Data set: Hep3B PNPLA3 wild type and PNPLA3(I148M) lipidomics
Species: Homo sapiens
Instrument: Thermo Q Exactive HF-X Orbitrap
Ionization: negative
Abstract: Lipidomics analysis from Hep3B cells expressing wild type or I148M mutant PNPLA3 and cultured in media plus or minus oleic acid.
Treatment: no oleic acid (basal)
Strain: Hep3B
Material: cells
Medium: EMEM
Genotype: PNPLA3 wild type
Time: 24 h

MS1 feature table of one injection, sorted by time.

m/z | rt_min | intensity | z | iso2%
258.8718 | 25.17 | 5.3e4 | - | -
317.9655 | 25.17 | 4.9e4 | - | -
570.8470 | 25.17 | 4.9e4 | - | -
673.4820 | 25.17 | 4.4e4 | 1 | -
812.5435 | 25.17 | 4.3e4 | - | -
535.7929 | 25.17 | 4.3e4 | - | -
203.0598 | 25.19 | 2.1e5 | 1 | -
469.7812 | 25.19 | 1.5e5 | - | -
232.9309 | 25.19 | 1.4e5 | 1 | -
511.7924 | 25.19 | 1.1e5 | 1 | -
322.8869 | 25.19 | 1.0e5 | - | -
390.8711 | 25.19 | 9.6e4 | 1 | 15
234.7613 | 25.19 | 6.6e4 | - | -
214.8791 | 25.19 | 6.2e4 | - | -
235.0848 | 25.19 | 5.9e4 | - | -
361.8898 | 25.19 | 5.6e4 | - | -
210.8972 | 25.19 | 5.4e4 | - | -
232.7638 | 25.20 | 9.8e4 | - | -
230.7662 | 25.20 | 5.5e4 | - | -
502.8598 | 25.20 | 5.1e4 | - | -
434.8720 | 25.22 | 7.1e4 | 1 | -
486.0033 | 25.32 | 5.4e4 | - | -
804.5769 | 25.37 | 1.0e5 | 1 | -
776.5455 | 25.37 | 6.8e4 | 1 | -
362.8756 | 25.54 | 1.9e5 | 1 | -
232.9310 | 25.54 | 1.8e5 | 1 | -
299.9191 | 25.54 | 1.5e5 | - | -
229.9158 | 25.54 | 1.1e5 | - | -
229.9371 | 25.54 | 9.6e4 | - | -
776.5452 | 25.54 | 8.9e4 | 1 | -
233.9302 | 25.54 | 8.1e4 | - | -
388.8758 | 25.54 | 4.9e4 | - | -
802.5618 | 25.54 | 4.1e4 | 1 | -
830.5927 | 25.54 | 4.1e4 | 1 | -
804.5768 | 25.56 | 1.1e5 | 1 | 14
539.7874 | 26.36 | 5.2e4 | - | -
535.7928 | 26.36 | 5.0e4 | - | -
348.8594 | 26.39 | 1.7e5 | 1 | 14
352.8539 | 26.39 | 1.1e5 | - | -
511.7923 | 26.39 | 7.7e4 | - | -
390.8705 | 26.39 | 7.4e4 | 1 | -
232.9313 | 26.39 | 6.0e4 | 1 | -
299.9192 | 26.39 | 5.8e4 | 1 | -
469.7811 | 26.39 | 5.4e4 | - | -
660.7100 | 26.39 | 4.7e4 | - | -
465.7866 | 26.39 | 4.2e4 | - | -
299.9190 | 28.03 | 2.9e5 | - | -
232.9310 | 28.03 | 2.5e5 | - | -
362.8755 | 28.03 | 1.5e5 | 1 | -
229.9370 | 28.03 | 1.2e5 | - | -
233.9302 | 28.03 | 1.1e5 | - | -
207.9308 | 28.03 | 9.0e4 | - | -
